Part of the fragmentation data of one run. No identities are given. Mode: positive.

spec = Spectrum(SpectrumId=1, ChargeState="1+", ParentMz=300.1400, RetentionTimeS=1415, mz=np.array([123.124, 185.063, 212.259, 223.102, 225.198, 227.164, 239.996, 240.920, 241.979, 243.109, 244.172, 245.163, 247.246, 252.946, 254.241, 264.298, 265.183, 272.182, 281.024, 282.169, 283.163, 300.138]), ab=np.array([1, 1, 2, 2, 2, 1, 6, 5, 3, 1, 1, 1, 2, 1, 3, 1, 2, 1, 1, 14, 13, 100]))

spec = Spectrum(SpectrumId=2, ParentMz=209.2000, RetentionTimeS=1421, mz=np.array([100.136, 113.150, 137.058, 139.145, 148.985, 152.142, 153.133, 166.170, 167.082, 181.216, 182.215, 191.057, 191.916]), ab=np.array([11, 2, 3, 38, 100, 5, 12, 8, 50, 4, 46, 90, 3]))

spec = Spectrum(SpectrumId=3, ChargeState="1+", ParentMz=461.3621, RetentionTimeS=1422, mz=np.array([85.078, 99.027, 113.056, 141.095, 148.986, 155.102, 166.974, 289.092, 301.226, 303.123, 307.160, 321.158, 401.216, 403.043, 443.299, 444.212]), ab=np.array([44, 46, 8, 91, 10, 65, 2, 100, 2, 77, 43, 30, 5, 5, 7, 3]))

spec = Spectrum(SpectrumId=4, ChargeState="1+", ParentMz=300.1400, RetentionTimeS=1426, mz=np.array([152.167, 153.112, 181.878, 199.250, 200.078, 202.101, 212.202, 213.090, 215.032, 221.000, 237.216, 240.063, 241.165, 250.185, 255.040, 256.126, 257.089, 263.162, 271.147, 272.121, 282.191, 283.131]), ab=np.array([3, 4, 6, 3, 7, 3, 8, 9, 4, 3, 8, 15, 20, 9, 7, 7, 6, 4, 3, 7, 77, 100]))

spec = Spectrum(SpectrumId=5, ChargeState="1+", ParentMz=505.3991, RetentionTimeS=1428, mz=np.array([253.067, 281.173, 311.239, 319.176, 367.107, 387.427, 408.283, 421.047, 435.319, 445.278, 446.066, 447.156, 448.091, 449.339, 459.386, 469.429, 471.157, 486.790, 487.459, 488.476, 496.824, 497.449]), ab=np.array([18, 10, 12, 8, 10, 13, 8, 10, 12, 32, 13, 38, 9, 18, 9, 12, 9, 14, 100, 54, 68, 24]))

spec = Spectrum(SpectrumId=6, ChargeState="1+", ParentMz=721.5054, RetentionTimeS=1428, mz=np.array([196.992, 275.020, 589.342, 590.576]), ab=np.array([87, 98, 92, 100]))

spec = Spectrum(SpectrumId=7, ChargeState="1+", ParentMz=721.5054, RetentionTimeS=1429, mz=np.array([437.072, 595.367, 603.682, 636.459, 661.162, 661.855, 663.666, 685.513, 702.786, 703.704, 704.803]), ab=np.array([24, 27, 22, 58, 39, 21, 63, 54, 31, 100, 23]))

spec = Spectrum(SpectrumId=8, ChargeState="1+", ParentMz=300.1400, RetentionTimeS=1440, mz=np.array([131.093, 147.058, 154.159, 164.124, 168.205, 179.110, 199.241, 219.104, 240.049, 241.190, 242.915, 245.165, 250.278, 254.284, 258.242, 259.027, 264.091, 269.154, 272.278, 281.194, 282.305, 283.248]), ab=np.array([3, 6, 3, 9, 4, 5, 12, 6, 42, 6, 5, 12, 6, 18, 9, 11, 6, 5, 10, 18, 30, 100]))

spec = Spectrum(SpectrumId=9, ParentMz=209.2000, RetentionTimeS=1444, mz=np.array([100.116, 111.143, 139.175, 149.012, 151.142, 152.161, 153.100, 163.075, 167.034, 181.195, 182.180, 191.039, 191.967]), ab=np.array([13, 2, 45, 98, 3, 6, 14, 6, 61, 7, 69, 100, 4]))

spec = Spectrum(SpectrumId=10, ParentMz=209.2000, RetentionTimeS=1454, mz=np.array([113.145, 135.158, 139.081, 149.058, 151.008, 152.168, 165.093, 167.041, 181.202, 182.202, 191.030]), ab=np.array([3, 4, 42, 85, 3, 10, 3, 63, 3, 63, 100]))

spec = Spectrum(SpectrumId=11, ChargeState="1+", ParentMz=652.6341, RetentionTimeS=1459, mz=np.array([309.242, 311.380, 337.358, 386.395, 392.980, 411.340, 435.230, 436.221, 481.921, 535.001, 578.440, 592.683, 593.886, 594.712, 596.464, 597.237, 604.288, 614.454, 616.237, 617.522, 634.568, 635.396]), ab=np.array([11, 10, 14, 6, 7, 7, 7, 15, 11, 9, 6, 16, 21, 32, 7, 7, 7, 8, 12, 12, 79, 100]))

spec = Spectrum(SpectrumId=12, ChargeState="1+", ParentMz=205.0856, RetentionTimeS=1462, mz=np.array([90.864, 205.086]), ab=np.array([5, 100]))

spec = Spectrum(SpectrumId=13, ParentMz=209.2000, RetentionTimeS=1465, mz=np.array([100.104, 135.067, 139.095, 148.977, 151.197, 163.176, 166.216, 167.089, 179.003, 181.174, 182.192, 191.050]), ab=np.array([14, 2, 46, 100, 3, 5, 9, 46, 3, 7, 52, 97]))

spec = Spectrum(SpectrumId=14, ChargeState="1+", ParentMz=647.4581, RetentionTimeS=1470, mz=np.array([147.117, 189.164, 291.115, 347.178, 348.181, 385.230, 403.241, 441.292, 442.296, 591.398, 592.401, 647.460]), ab=np.array([1, 1, 1, 4, 1, 1, 1, 13, 3, 3, 1, 100]))

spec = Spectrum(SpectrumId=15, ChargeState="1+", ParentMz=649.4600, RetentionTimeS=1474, mz=np.array([348.215, 385.264, 386.261, 441.329, 442.313, 443.289, 591.556, 592.414, 593.391]), ab=np.array([4, 6, 8, 47, 100, 14, 5, 35, 8]))

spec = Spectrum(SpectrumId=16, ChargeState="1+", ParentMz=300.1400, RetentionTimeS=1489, mz=np.array([102.919, 170.107, 171.213, 194.171, 200.047, 207.136, 214.248, 225.160, 226.073, 230.268, 236.019, 240.117, 240.984, 243.113, 243.872, 245.216, 265.276, 268.314, 272.102, 282.193, 283.256, 296.989]), ab=np.array([5, 5, 5, 18, 10, 8, 18, 6, 11, 19, 26, 23, 10, 20, 7, 18, 23, 10, 11, 100, 72, 7]))

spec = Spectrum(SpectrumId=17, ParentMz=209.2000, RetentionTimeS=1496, mz=np.array([100.138, 121.157, 123.098, 123.981, 139.111, 148.996, 153.164, 167.060, 181.217, 182.183, 191.170]), ab=np.array([18, 3, 2, 2, 40, 100, 10, 54, 5, 68, 94]))

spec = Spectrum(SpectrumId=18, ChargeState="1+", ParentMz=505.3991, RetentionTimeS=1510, mz=np.array([253.071, 269.072, 276.962, 295.314, 320.203, 379.218, 387.041, 390.048, 417.254, 420.459, 421.186, 445.125, 446.506, 447.349, 448.311, 460.973, 469.394, 470.240, 487.427, 488.419, 496.879, 505.404]), ab=np.array([29, 12, 8, 9, 8, 12, 10, 8, 19, 22, 10, 24, 11, 37, 8, 18, 15, 8, 65, 41, 41, 100]))

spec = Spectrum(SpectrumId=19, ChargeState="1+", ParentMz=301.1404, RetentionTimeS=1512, mz=np.array([106.065]), ab=np.array([100]))

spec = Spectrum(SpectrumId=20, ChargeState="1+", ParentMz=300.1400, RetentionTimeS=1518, mz=np.array([137.111, 158.919, 168.074, 183.163, 199.103, 202.003, 206.101, 214.274, 214.984, 226.165, 238.253, 238.952, 240.095, 241.151, 241.977, 245.308, 254.300, 257.311, 258.170, 282.262, 283.226, 300.141]), ab=np.array([2, 1, 1, 5, 1, 1, 3, 3, 4, 2, 3, 1, 1, 3, 3, 1, 5, 5, 2, 8, 22, 100]))

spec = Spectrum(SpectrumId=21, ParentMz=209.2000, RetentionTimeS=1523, mz=np.array([59.073, 109.091, 113.074, 139.111, 149.003, 151.197, 153.064, 167.047, 173.100, 177.129, 181.096, 191.012, 192.027]), ab=np.array([4, 2, 2, 40, 100, 2, 9, 55, 2, 3, 6, 99, 3]))

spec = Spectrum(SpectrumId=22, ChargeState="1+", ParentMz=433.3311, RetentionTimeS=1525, mz=np.array([85.115, 127.107, 141.111, 149.006, 176.963, 197.055, 275.187, 289.117, 293.221, 307.245, 319.157, 320.970, 323.026, 345.197, 348.940, 373.140, 375.054, 387.362, 397.141, 415.294, 416.338, 424.686]), ab=np.array([41, 68, 77, 19, 2, 2, 100, 92, 32, 14, 2, 12, 7, 3, 2, 8, 7, 2, 6, 15, 20, 3]))

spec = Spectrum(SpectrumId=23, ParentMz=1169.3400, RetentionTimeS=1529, mz=np.array([558.249, 707.352, 785.714, 893.782, 931.700, 1026.591, 1040.234, 1055.634, 1058.182, 1084.372, 1087.111, 1109.045, 1109.943, 1111.975, 1113.953, 1122.133, 1133.155, 1133.818, 1151.049, 1151.953, 1160.162, 1160.786]), ab=np.array([12, 12, 14, 8, 8, 8, 15, 9, 9, 26, 23, 47, 32, 19, 26, 14, 12, 58, 100, 48, 14, 15]))

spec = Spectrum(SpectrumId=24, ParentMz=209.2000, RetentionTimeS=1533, mz=np.array([58.998, 123.128, 139.111, 149.035, 150.911, 152.151, 163.206, 167.106, 181.109, 182.194, 190.146, 191.064]), ab=np.array([3, 3, 42, 98, 2, 6, 2, 56, 6, 64, 4, 100]))

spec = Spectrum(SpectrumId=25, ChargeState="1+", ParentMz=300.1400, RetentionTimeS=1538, mz=np.array([135.087, 167.114, 173.198, 184.084, 192.948, 194.151, 214.855, 226.130, 237.089, 240.246, 243.091, 244.259, 245.161, 253.212, 254.130, 258.125, 265.279, 266.039, 283.141]), ab=np.array([35, 16, 7, 7, 15, 14, 9, 40, 23, 41, 19, 11, 74, 42, 53, 20, 22, 11, 100]))

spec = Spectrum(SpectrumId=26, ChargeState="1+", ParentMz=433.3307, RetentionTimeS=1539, mz=np.array([83.120, 85.093, 99.114, 127.060, 141.107, 149.002, 275.098, 275.778, 289.059, 293.117, 307.138, 320.919, 322.841, 344.988, 373.147, 374.821, 415.330, 416.325]), ab=np.array([3, 44, 18, 72, 72, 19, 84, 3, 100, 21, 30, 10, 9, 3, 8, 9, 17, 16]))

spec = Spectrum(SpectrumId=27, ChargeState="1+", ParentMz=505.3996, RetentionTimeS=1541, mz=np.array([253.003, 269.043, 271.009, 285.113, 385.183, 387.038, 392.779, 420.151, 420.963, 445.295, 446.479, 447.355, 448.151, 469.211, 470.449, 474.481, 476.110, 487.440, 488.350, 489.114, 496.995, 505.404]), ab=np.array([32, 5, 8, 7, 7, 8, 5, 7, 8, 22, 20, 18, 10, 10, 6, 5, 7, 32, 41, 5, 48, 100]))

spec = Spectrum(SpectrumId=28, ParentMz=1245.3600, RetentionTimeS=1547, mz=np.array([703.439, 897.432, 954.614, 961.944, 1098.960, 1113.127, 1127.279, 1142.772, 1143.814, 1156.171, 1183.306, 1184.990, 1186.014, 1187.119, 1200.739, 1207.540, 1209.027, 1209.889, 1211.806, 1215.000, 1226.993, 1228.047]), ab=np.array([14, 12, 7, 8, 7, 7, 10, 8, 6, 18, 9, 26, 13, 12, 11, 12, 8, 37, 8, 27, 100, 92]))

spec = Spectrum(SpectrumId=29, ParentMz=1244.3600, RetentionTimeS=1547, mz=np.array([701.562, 885.777, 923.960, 1077.255, 1079.183, 1111.932, 1112.828, 1126.943, 1159.545, 1180.190, 1184.096, 1184.899, 1186.605, 1187.438, 1193.664, 1196.140, 1200.323, 1208.317, 1208.960, 1211.209, 1225.978, 1226.986]), ab=np.array([5, 3, 5, 3, 5, 7, 8, 4, 13, 4, 13, 5, 11, 6, 4, 4, 3, 4, 4, 4, 100, 66]))

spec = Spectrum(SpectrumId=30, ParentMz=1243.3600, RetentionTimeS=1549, mz=np.array([991.901, 1110.979, 1111.946, 1158.695, 1167.323, 1183.137, 1184.094, 1207.016, 1214.880, 1225.064, 1226.012, 1227.036]), ab=np.array([3, 3, 6, 4, 2, 4, 3, 3, 4, 100, 63, 2]))

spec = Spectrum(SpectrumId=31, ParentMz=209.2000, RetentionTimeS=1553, mz=np.array([109.106, 149.006, 163.148, 167.091, 173.138, 191.029]), ab=np.array([2, 86, 3, 51, 2, 100]))

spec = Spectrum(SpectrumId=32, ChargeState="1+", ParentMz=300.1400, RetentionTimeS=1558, mz=np.array([80.983, 148.063, 152.002, 159.152, 207.224, 211.932, 215.023, 226.236, 232.267, 239.978, 241.015, 245.061, 258.316, 269.260, 272.714, 282.311, 283.202]), ab=np.array([3, 8, 12, 4, 4, 12, 17, 18, 4, 20, 9, 52, 4, 4, 14, 100, 70]))

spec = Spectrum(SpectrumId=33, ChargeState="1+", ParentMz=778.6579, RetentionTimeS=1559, mz=np.array([646.622, 720.771, 731.694, 742.691, 743.629, 760.711, 761.598, 762.912]), ab=np.array([2, 2, 6, 7, 100, 18, 43, 3]))

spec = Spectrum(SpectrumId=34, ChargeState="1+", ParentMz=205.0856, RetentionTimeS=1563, mz=np.array([123.070, 205.086]), ab=np.array([6, 100]))

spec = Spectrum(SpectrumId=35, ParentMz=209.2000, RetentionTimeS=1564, mz=np.array([135.128, 139.128, 147.135, 149.028, 165.002, 167.118, 182.216, 191.113, 192.194, 197.051]), ab=np.array([2, 46, 3, 100, 2, 47, 51, 91, 3, 2]))

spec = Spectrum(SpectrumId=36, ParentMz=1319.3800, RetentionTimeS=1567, mz=np.array([455.145, 639.483, 717.615, 817.285, 857.450, 898.080, 985.613, 1006.602, 1158.651, 1223.173, 1229.129, 1236.723, 1243.480, 1245.407, 1258.232, 1259.897, 1261.724, 1280.907, 1283.159, 1301.110, 1302.069, 1303.376]), ab=np.array([26, 36, 34, 44, 40, 32, 43, 42, 30, 57, 26, 40, 43, 25, 41, 58, 28, 33, 77, 100, 84, 36]))

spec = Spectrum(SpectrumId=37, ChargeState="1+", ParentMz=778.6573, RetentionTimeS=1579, mz=np.array([493.427, 507.392, 521.433, 535.436, 547.602, 718.509, 731.636, 742.467, 743.587, 744.201, 760.647, 761.598, 762.591, 763.412]), ab=np.array([3, 15, 8, 8, 3, 3, 6, 4, 100, 3, 20, 46, 3, 3]))

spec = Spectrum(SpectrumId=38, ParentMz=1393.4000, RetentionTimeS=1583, mz=np.array([954.896, 1062.915, 1088.958, 1192.713, 1244.313, 1279.245, 1308.076, 1308.789, 1317.235, 1322.258, 1331.659, 1333.874, 1335.236, 1350.073, 1354.901, 1357.324, 1358.054, 1366.272, 1374.156, 1375.214, 1376.042, 1391.038]), ab=np.array([8, 7, 14, 7, 14, 10, 26, 11, 9, 8, 15, 8, 7, 14, 13, 31, 8, 8, 17, 100, 38, 7]))

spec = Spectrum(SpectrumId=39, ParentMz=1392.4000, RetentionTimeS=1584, mz=np.array([692.097, 945.976, 1188.275, 1243.219, 1254.634, 1304.418, 1315.270, 1316.380, 1320.529, 1323.489, 1326.226, 1327.223, 1331.076, 1334.043, 1334.998, 1344.009, 1350.218, 1356.128, 1357.072, 1359.481, 1374.109, 1375.230]), ab=np.array([12, 15, 11, 24, 17, 26, 38, 17, 20, 21, 12, 36, 12, 14, 14, 11, 35, 23, 29, 24, 66, 100]))

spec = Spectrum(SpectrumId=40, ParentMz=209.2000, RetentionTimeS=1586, mz=np.array([100.120, 135.137, 139.105, 148.999, 163.082, 166.178, 167.042, 182.182, 191.131]), ab=np.array([13, 3, 39, 100, 4, 7, 51, 62, 91]))

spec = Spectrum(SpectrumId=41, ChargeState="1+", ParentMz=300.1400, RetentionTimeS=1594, mz=np.array([98.097, 109.075, 111.016, 155.013, 180.988, 182.130, 185.146, 200.007, 215.082, 239.099, 240.082, 241.277, 242.200, 244.219, 245.169, 256.058, 258.934, 264.023, 265.227, 282.316, 283.235]), ab=np.array([3, 13, 4, 4, 12, 10, 7, 6, 19, 22, 14, 8, 8, 5, 17, 12, 17, 7, 14, 58, 100]))

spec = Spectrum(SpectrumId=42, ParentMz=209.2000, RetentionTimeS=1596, mz=np.array([100.123, 139.154, 149.033, 152.172, 153.201, 167.005, 180.879, 182.187, 191.089]), ab=np.array([10, 34, 92, 6, 8, 52, 3, 47, 100]))

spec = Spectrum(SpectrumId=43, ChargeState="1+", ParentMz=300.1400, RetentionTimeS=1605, mz=np.array([137.025, 178.119, 196.180, 199.050, 219.113, 223.262, 240.059, 245.195, 251.207, 254.018, 258.180, 259.268, 259.983, 280.214, 282.159, 283.135]), ab=np.array([13, 5, 14, 3, 12, 11, 19, 11, 9, 14, 20, 17, 3, 8, 100, 67]))

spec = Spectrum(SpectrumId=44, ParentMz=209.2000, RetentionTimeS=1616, mz=np.array([59.051, 139.128, 149.009, 153.160, 167.011, 180.993, 182.234, 191.056]), ab=np.array([3, 31, 100, 6, 51, 2, 45, 91]))

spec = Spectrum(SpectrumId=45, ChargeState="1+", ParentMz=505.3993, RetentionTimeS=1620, mz=np.array([253.081, 267.246, 268.996, 329.247, 337.062, 389.218, 419.453, 420.873, 436.314, 445.346, 446.054, 447.263, 458.706, 461.543, 463.400, 469.348, 475.713, 477.481, 487.534, 488.431, 496.882, 497.503]), ab=np.array([100, 27, 33, 43, 17, 17, 15, 24, 13, 36, 18, 50, 17, 19, 17, 12, 13, 13, 76, 58, 86, 42]))

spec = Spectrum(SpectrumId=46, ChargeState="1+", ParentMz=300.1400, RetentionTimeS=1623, mz=np.array([101.953, 109.112, 130.158, 168.057, 169.111, 175.188, 206.113, 211.139, 237.146, 239.052, 241.036, 243.213, 244.207, 258.198, 259.208, 264.333, 272.275, 281.904, 283.170, 285.137, 298.120, 300.139]), ab=np.array([1, 1, 2, 1, 1, 1, 1, 2, 3, 1, 2, 2, 2, 4, 2, 1, 2, 7, 16, 2, 1, 100]))

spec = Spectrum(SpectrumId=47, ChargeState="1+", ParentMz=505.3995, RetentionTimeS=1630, mz=np.array([252.992, 268.879, 283.099, 323.158, 337.200, 353.158, 388.038, 391.252, 393.263, 417.045, 422.172, 428.946, 437.071, 443.383, 445.337, 447.198, 469.776, 487.423, 488.237, 489.371, 497.046, 499.530]), ab=np.array([78, 25, 8, 6, 6, 9, 6, 6, 6, 11, 7, 13, 6, 6, 15, 39, 11, 54, 100, 7, 56, 9]))

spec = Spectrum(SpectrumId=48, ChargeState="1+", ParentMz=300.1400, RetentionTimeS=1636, mz=np.array([96.049, 134.086, 170.011, 171.059, 172.969, 181.924, 188.119, 198.194, 199.022, 212.086, 224.271, 242.124, 249.260, 253.113, 254.315, 256.250, 258.300, 259.020, 282.339, 283.121, 285.351]), ab=np.array([12, 7, 22, 15, 5, 6, 13, 8, 7, 9, 14, 21, 8, 23, 28, 5, 4, 12, 68, 100, 23]))

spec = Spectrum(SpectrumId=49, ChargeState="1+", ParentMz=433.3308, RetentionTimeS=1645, mz=np.array([85.094, 127.078, 141.106, 149.014, 155.147, 176.984, 209.042, 275.025, 286.974, 288.150, 289.103, 293.226, 307.195, 319.113, 321.012, 322.769, 373.152, 375.179, 397.206, 415.463, 416.355]), ab=np.array([53, 72, 88, 23, 2, 2, 2, 99, 3, 7, 100, 24, 23, 2, 10, 6, 6, 4, 3, 13, 15]))

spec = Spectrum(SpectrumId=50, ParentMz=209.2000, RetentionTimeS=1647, mz=np.array([100.071, 139.164, 149.010, 152.103, 153.160, 167.022, 181.200, 182.186, 191.049]), ab=np.array([13, 26, 100, 3, 10, 55, 2, 45, 82]))

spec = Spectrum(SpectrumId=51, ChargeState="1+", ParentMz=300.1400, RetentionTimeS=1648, mz=np.array([150.097, 157.173, 186.207, 198.088, 208.131, 209.236, 211.153, 226.127, 227.966, 239.196, 240.231, 241.163, 242.149, 243.116, 244.153, 245.002, 264.132, 272.232, 282.161, 283.159, 283.787]), ab=np.array([23, 11, 3, 10, 3, 11, 6, 11, 6, 2, 4, 16, 3, 6, 10, 4, 18, 9, 46, 100, 4]))

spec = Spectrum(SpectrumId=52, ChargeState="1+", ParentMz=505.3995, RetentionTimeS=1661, mz=np.array([207.154, 252.952, 269.022, 280.091, 305.186, 347.176, 357.307, 367.208, 407.482, 417.362, 421.289, 445.239, 446.328, 447.216, 447.925, 462.368, 470.111, 478.569, 487.369, 488.404, 496.774, 497.377]), ab=np.array([10, 85, 24, 18, 13, 12, 11, 11, 24, 18, 18, 18, 14, 45, 17, 10, 60, 18, 93, 77, 100, 46]))

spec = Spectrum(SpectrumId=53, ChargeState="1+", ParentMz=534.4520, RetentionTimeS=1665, mz=np.array([186.132, 281.035, 282.147, 422.407, 435.208, 439.359, 449.145, 458.293, 461.472, 473.685, 474.348, 475.412, 476.232, 477.054, 491.661, 496.820, 498.208, 499.107, 506.677, 516.534, 517.444, 525.471]), ab=np.array([28, 15, 14, 14, 16, 14, 27, 15, 12, 18, 38, 31, 47, 12, 14, 19, 13, 14, 12, 89, 100, 14]))

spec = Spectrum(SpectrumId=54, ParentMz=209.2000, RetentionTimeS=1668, mz=np.array([135.139, 139.158, 149.002, 163.139, 165.209, 167.138, 181.183, 191.098, 192.091]), ab=np.array([2, 37, 88, 2, 4, 33, 6, 100, 3]))

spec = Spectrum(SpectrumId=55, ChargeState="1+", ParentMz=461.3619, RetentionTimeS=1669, mz=np.array([97.129, 99.112, 113.133, 141.113, 149.039, 155.145, 166.981, 289.078, 303.106, 307.203, 321.214, 401.303, 403.098, 443.379, 444.410, 452.792]), ab=np.array([2, 52, 9, 84, 14, 71, 3, 100, 91, 42, 35, 3, 6, 8, 2, 3]))

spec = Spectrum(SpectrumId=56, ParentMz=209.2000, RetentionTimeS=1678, mz=np.array([135.078, 139.173, 149.030, 152.164, 153.177, 167.108, 181.152, 191.167]), ab=np.array([3, 35, 100, 4, 3, 50, 3, 85]))

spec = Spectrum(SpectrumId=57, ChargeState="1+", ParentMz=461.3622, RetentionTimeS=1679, mz=np.array([83.092, 85.101, 99.111, 141.107, 149.021, 155.141, 287.915, 289.202, 303.118, 307.169, 321.198, 401.299, 403.319, 443.390, 444.444]), ab=np.array([8, 42, 47, 79, 10, 58, 2, 100, 85, 35, 30, 4, 3, 6, 2]))

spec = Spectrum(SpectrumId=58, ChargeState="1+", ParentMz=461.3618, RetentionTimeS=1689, mz=np.array([99.113, 141.073, 148.975, 155.099, 167.107, 288.154, 289.111, 289.722, 301.895, 303.131, 307.146, 321.187, 401.257, 403.256, 443.317, 444.309, 452.809]), ab=np.array([50, 92, 12, 67, 2, 7, 100, 2, 4, 88, 37, 30, 4, 5, 9, 2, 2]))

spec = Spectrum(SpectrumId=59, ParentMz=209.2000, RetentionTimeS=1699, mz=np.array([109.083, 135.171, 139.126, 148.988, 151.137, 152.189, 153.143, 166.155, 167.021, 181.190, 191.076]), ab=np.array([3, 4, 43, 100, 2, 7, 15, 7, 50, 4, 84]))

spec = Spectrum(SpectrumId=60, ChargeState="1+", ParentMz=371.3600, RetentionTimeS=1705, mz=np.array([135.110, 147.100, 148.089, 149.155, 150.122, 161.135, 162.168, 176.138, 190.185, 204.215, 216.222, 234.224, 235.220, 243.277, 244.228, 245.202, 258.226, 259.236, 260.240, 261.237, 274.343, 288.291]), ab=np.array([49, 47, 37, 42, 38, 41, 63, 40, 45, 44, 57, 67, 39, 41, 100, 71, 60, 66, 67, 44, 58, 56]))

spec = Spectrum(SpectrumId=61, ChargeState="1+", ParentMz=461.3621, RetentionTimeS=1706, mz=np.array([83.087, 85.099, 97.040, 99.067, 113.100, 141.082, 149.062, 155.130, 167.039, 289.051, 303.094, 307.182, 321.162, 401.181, 403.351, 443.291]), ab=np.array([8, 36, 3, 45, 9, 82, 11, 67, 4, 100, 87, 41, 35, 5, 3, 8]))

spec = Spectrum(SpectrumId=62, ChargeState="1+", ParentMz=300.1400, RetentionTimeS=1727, mz=np.array([115.088, 144.135, 171.104, 180.154, 195.066, 202.123, 214.161, 215.086, 240.185, 244.151, 245.248, 254.195, 256.113, 264.117, 265.274, 271.019, 272.217, 282.165, 283.237, 283.916, 285.108, 291.190]), ab=np.array([4, 10, 5, 11, 19, 9, 6, 8, 7, 7, 32, 19, 32, 7, 24, 13, 47, 86, 100, 11, 22, 26]))

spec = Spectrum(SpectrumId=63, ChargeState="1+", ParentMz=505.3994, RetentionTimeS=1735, mz=np.array([275.182, 287.353, 321.193, 341.346, 387.226, 403.401, 411.195, 417.445, 420.516, 421.316, 437.465, 441.380, 443.417, 445.340, 447.210, 448.209, 461.181, 469.107, 487.413, 488.360, 496.792, 497.519]), ab=np.array([19, 17, 20, 22, 29, 31, 17, 22, 32, 18, 23, 15, 20, 34, 65, 20, 17, 18, 100, 73, 83, 39]))

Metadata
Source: Homo sapiens
Acquired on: LTQ Velos ETD
Study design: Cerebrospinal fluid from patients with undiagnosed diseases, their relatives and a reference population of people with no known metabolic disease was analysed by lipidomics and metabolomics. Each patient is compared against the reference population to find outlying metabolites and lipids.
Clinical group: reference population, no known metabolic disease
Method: LC-MS/MS lipidomics, positive mode
Material: cerebrospinal fluid
Study: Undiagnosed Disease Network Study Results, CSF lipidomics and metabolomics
